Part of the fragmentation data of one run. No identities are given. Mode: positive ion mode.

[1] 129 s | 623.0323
623.032 96
559.015 5
558.019 32
541.006 11
540.005 100
478.991 5
477.990 37
475.993 26
457.976 4
455.986 20
415.971 13
413.978 13
395.969 5
393.969 26
373.963 4
371.965 5
353.958 5
351.958 9
331.952 12
329.956 5
290.928 6
289.942 8
287.943 4
125.989 6

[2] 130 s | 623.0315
623.031 93
559.018 5
558.014 35
541.008 12
540.006 100
477.987 37
475.992 24
457.983 8
455.987 24
416.958 4
415.972 14
413.975 17
395.969 5
393.970 22
373.966 5
353.953 4
351.958 8
333.944 5
331.954 14
329.961 4
311.946 4
291.938 4
290.931 4
289.939 7
269.937 4

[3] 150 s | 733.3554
733.344 14
535.250 4
476.220 7
469.241 6
452.217 6
372.176 7
364.170 4
363.167 21
362.171 100
344.183 5
344.152 4
299.178 7
298.177 23
265.113 11
259.100 5
245.096 40
201.128 11
199.108 5
181.090 5
153.101 8

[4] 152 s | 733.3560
733.359 14
469.238 4
372.189 7
364.169 7
363.171 11
362.172 100
327.160 5
298.180 16
265.119 11
246.094 4
245.092 35
201.124 6
181.092 6
173.127 4

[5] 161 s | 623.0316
623.032 90
558.015 35
541.009 14
540.005 100
478.985 4
477.987 36
475.992 25
457.983 8
455.987 23
415.973 15
413.977 18
395.963 5
393.970 23
353.955 8
351.959 8
349.968 4
333.950 5
331.952 13
329.957 5
311.947 6
291.939 5
289.941 8
287.946 5
245.934 4

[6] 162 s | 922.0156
922.018 100
789.999 6
581.341 3
533.205 3
319.084 4
303.062 7
302.073 16
301.072 66
301.036 15
301.011 9
279.086 7
270.053 4

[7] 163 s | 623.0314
623.033 96
558.019 37
541.005 13
540.006 100
478.984 5
477.990 44
475.993 21
457.983 9
455.987 19
415.974 16
413.976 14
393.971 25
391.972 5
373.965 5
353.957 7
351.962 8
331.953 12
329.950 4
291.937 4
290.924 4
289.942 8
287.948 4
269.937 5
248.980 4
125.991 5

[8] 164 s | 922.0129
922.007 100
569.252 2
319.082 3
311.072 3
305.087 4
302.073 2
301.072 26
246.129 3
226.009 2
162.049 2

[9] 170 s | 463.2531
359.134 7
343.125 7
299.117 6
280.136 7
279.129 8
235.116 6
234.143 6
229.116 9
217.077 7
200.126 6
186.135 6
185.124 34
185.097 9
182.124 6
173.101 6
166.084 6
157.132 24
157.069 6
141.095 8
140.055 6
137.076 11
136.074 100
136.048 14
129.146 7
127.072 6
116.071 44

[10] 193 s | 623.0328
623.033 92
558.016 37
541.004 13
540.006 100
494.005 4
478.989 6
477.990 42
475.994 24
457.982 4
455.988 23
415.971 14
413.976 18
411.983 5
395.969 6
393.970 29
373.965 5
353.950 5
351.960 10
331.953 14
311.945 4
291.937 6
290.925 5
289.946 8
287.950 5
269.937 4
247.931 4
125.991 6

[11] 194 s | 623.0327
623.031 86
559.016 4
558.016 31
557.944 4
541.007 13
540.007 100
478.985 5
477.988 40
475.995 25
457.981 7
455.985 22
415.972 17
414.967 4
413.976 16
395.966 5
393.970 24
373.963 6
353.953 6
351.960 9
333.947 5
331.953 14
291.937 5
290.931 5
289.946 6
287.946 5
269.940 4
125.989 6

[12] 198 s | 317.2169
283.106 28
256.096 30
255.113 24
242.098 9
241.096 100
240.088 19
229.095 13
228.098 6
227.118 11
227.079 6
226.073 34
213.103 17
212.089 7
210.091 6
198.082 6
129.102 7

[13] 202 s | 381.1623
212.089 8
194.081 39
167.090 10
166.085 100
166.054 9
153.074 5
152.070 33
151.063 12
138.054 10
136.072 6
129.104 4

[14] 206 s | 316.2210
314.180 7
302.095 9
283.106 7
266.082 6
256.095 39
255.109 64
245.184 7
241.085 18
240.088 10
240.068 8
238.077 6
237.094 10
228.098 13
227.114 17
227.082 8
227.049 14
226.072 10
218.000 8
214.089 9
213.062 8
212.090 8
210.090 12
203.120 7
200.077 8
195.071 6
186.088 7
184.115 12
182.085 7
174.087 7
158.132 15
157.132 100
152.068 7
132.104 6
129.072 8
105.075 6
105.035 9

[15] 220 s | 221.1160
213.096 7
209.137 4
188.070 7
176.118 5
175.120 6
170.062 7
166.097 5
166.057 4
165.080 6
164.114 7
159.092 19
146.058 9
132.077 10
130.065 43
118.064 8
111.072 10
110.070 100

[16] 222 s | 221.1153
214.110 4
209.128 5
188.069 18
175.112 4
170.056 6
169.077 4
166.059 5
165.079 5
160.092 5
159.090 20
146.066 6
144.082 5
142.064 5
132.075 8
131.116 5
131.069 6
130.064 26
111.074 6
110.070 100
110.029 4

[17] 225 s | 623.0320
623.032 94
559.022 4
558.019 34
541.008 13
540.006 100
478.991 6
477.990 38
475.993 22
457.983 6
455.986 20
415.970 14
413.976 15
393.969 26
351.961 9
333.950 5
331.952 11
290.925 4
289.943 6

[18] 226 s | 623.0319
623.032 96
559.017 5
558.013 35
541.005 11
540.007 100
478.984 6
477.987 36
475.996 20
457.984 8
455.985 19
415.975 15
413.975 11
393.968 24
353.956 6
351.961 8
331.955 9
311.946 4
291.935 5
290.927 4
289.941 5
287.946 6
269.938 5

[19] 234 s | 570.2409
570.244 100
568.224 9
568.180 7
554.229 5
553.236 20
552.223 60
538.215 4
535.223 13
534.215 33
527.316 4
526.224 4
518.243 4
516.195 12
508.198 4
508.171 4
505.213 4
478.267 5
446.231 6
398.128 5
398.078 4
291.093 7
279.087 10
271.099 4
266.122 5
262.111 6
259.098 4
243.145 5
224.104 5
208.058 4
194.079 4
187.102 4
152.070 4
147.998 16
135.114 6
127.057 5
120.080 6

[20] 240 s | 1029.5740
533.295 7
532.292 28
518.253 7
515.281 5
514.285 13
498.274 7
497.276 17
496.270 56
480.266 15
479.264 28
478.260 100
463.271 4
462.263 12
461.252 5
460.250 18
335.234 6

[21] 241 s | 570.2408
570.236 100
554.257 5
553.250 10
553.184 5
552.235 22
550.178 9
542.269 5
535.219 5
534.210 16
532.187 6
518.293 5
516.199 6
500.276 7
496.252 7
489.293 6
478.238 6
473.321 4
441.230 5
391.195 4
335.232 5
281.222 5
267.132 5
250.099 5
243.131 7
241.170 5
227.177 8
226.130 5
213.169 5
208.062 5
199.987 7
189.087 9
184.070 6
149.103 5
135.114 5
126.021 21
121.099 5

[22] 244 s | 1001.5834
516.297 5
498.276 8
482.280 11
481.283 31
480.276 100
463.269 11
462.268 29
451.262 9
450.265 24
337.236 5

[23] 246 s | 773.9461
516.296 9
498.287 13
482.277 9
481.279 31
480.276 100
463.270 7
462.266 22

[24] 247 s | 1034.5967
518.299 5
517.300 15
516.297 44
499.289 7
498.287 23
482.277 10
481.279 32
480.276 100
464.267 9
463.269 30
462.265 92
337.251 6

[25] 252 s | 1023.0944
1000.603 5
999.599 5
549.312 12
538.283 7
524.297 5
523.294 8
522.280 26
521.269 10
520.274 22
517.301 8
516.299 18
513.287 7
504.278 6
501.304 6
500.299 17
499.291 14
498.288 44
496.276 6
495.276 8
484.294 5
483.288 12
482.288 51
481.281 21
480.276 69
467.285 5
466.284 13
465.286 34
464.281 100
463.271 18
462.268 45
433.328 6
415.319 19

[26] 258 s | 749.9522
483.297 4
482.292 13
466.282 8
465.284 30
464.281 100

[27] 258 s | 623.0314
623.032 100
559.018 4
558.019 35
541.009 13
540.005 100
478.977 4
477.989 40
475.995 25
457.981 7
455.988 21
415.970 14
413.976 18
395.962 4
393.971 24
353.953 6
352.950 4
351.958 9
333.951 5
331.952 11
329.957 4
291.940 5
289.941 7
287.946 5
269.935 4
125.990 4

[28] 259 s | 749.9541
482.291 12
466.283 9
465.284 30
464.281 100

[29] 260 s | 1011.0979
1000.606 5
999.604 9
524.291 7
523.289 21
522.286 68
516.300 14
504.278 7
501.308 5
500.300 17
498.283 6
484.294 5
483.294 15
482.291 42
481.279 5
480.276 17
466.284 9
465.284 31
464.282 100
462.265 7

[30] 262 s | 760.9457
524.293 5
523.286 15
522.283 47
505.277 7
504.276 26
487.264 5
486.265 19
482.289 13
466.281 8
465.284 27
464.281 100
339.267 4

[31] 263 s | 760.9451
524.284 6
523.292 19
522.284 59
505.280 6
504.273 26
487.269 7
486.262 26
482.291 12
466.285 10
465.285 34
464.281 100

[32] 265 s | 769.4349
522.288 11
504.276 6
502.226 4
482.297 9
466.285 8
465.284 26
464.281 100

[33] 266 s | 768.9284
522.278 9
502.233 8
482.290 6
466.282 7
465.285 24
464.283 100
339.267 6

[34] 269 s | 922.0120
922.016 100
791.005 2
790.001 4
677.973 3
500.326 1
483.289 1
482.301 2
466.288 3
465.292 3
464.281 20
464.188 1
371.258 2
371.230 2
353.242 4
208.063 2
207.984 1
201.163 2
177.150 1
147.079 2
127.153 1

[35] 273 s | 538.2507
538.249 100
522.243 5
521.239 9
520.241 23
520.102 3
503.232 6
502.238 8
502.180 2
421.369 2
282.281 2
252.051 2
248.097 2
215.180 2
215.144 2
191.106 2
176.148 3
97.081 2

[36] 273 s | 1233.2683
1002.608 7
1001.613 13
1000.617 31
999.608 43
981.582 4
967.624 11
966.611 16
965.615 31
502.307 5
501.303 16
500.302 37
484.296 4
483.296 19
482.292 66
482.209 5
468.312 6
467.316 31
466.315 100
465.286 26
464.279 84
449.303 8
448.304 34
431.301 13
430.293 45
412.282 15

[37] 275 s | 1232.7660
1001.642 10
1000.627 22
1000.550 10
999.610 40
999.465 5
984.635 5
982.600 4
967.613 9
966.641 8
966.585 5
966.500 6
965.612 22
965.522 6
522.225 5
502.324 6
501.281 6
500.309 32
485.303 4
483.288 18
482.298 72
468.327 8
467.323 37
467.287 26
466.311 87
466.225 9
465.289 34
464.283 100
450.346 5
449.309 16
448.300 30
448.225 6
432.312 7
430.284 25
430.205 5
413.290 5
412.284 10

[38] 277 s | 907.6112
482.294 10
466.283 8
465.286 30
464.282 100
464.188 5
408.305 4
390.298 8
373.291 10
372.289 39
355.281 13
354.277 49
339.271 4
337.247 7

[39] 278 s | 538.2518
538.251 100
523.255 2
522.258 2
522.198 2
521.246 9
520.243 18
503.215 2
503.173 2
502.219 8
502.157 2
484.257 1
438.336 2
381.311 4
363.306 6
343.259 2
343.236 1
307.240 2
271.196 2
259.170 2
253.198 5
241.192 1
227.140 1
217.162 2
213.172 2
211.139 2
202.106 1
201.161 4
187.144 4
173.128 2
159.121 3
149.131 2
147.112 2
144.090 2
123.057 6
123.040 2
109.097 1

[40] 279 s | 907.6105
482.293 14
466.283 11
465.288 39
464.282 100
464.162 4
408.313 7
390.303 12
373.292 13
372.287 49
355.279 18
354.278 60
339.272 6
337.254 7
319.242 6
208.064 4
201.162 6

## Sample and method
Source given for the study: animalia
Acquired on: maXis
Preparation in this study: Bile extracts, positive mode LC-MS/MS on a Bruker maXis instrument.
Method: positive mode LC-MS/MS, maXis
Material: bile
Project: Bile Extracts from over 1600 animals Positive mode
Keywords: Bile Acids, Animals, Bile Salts
Repository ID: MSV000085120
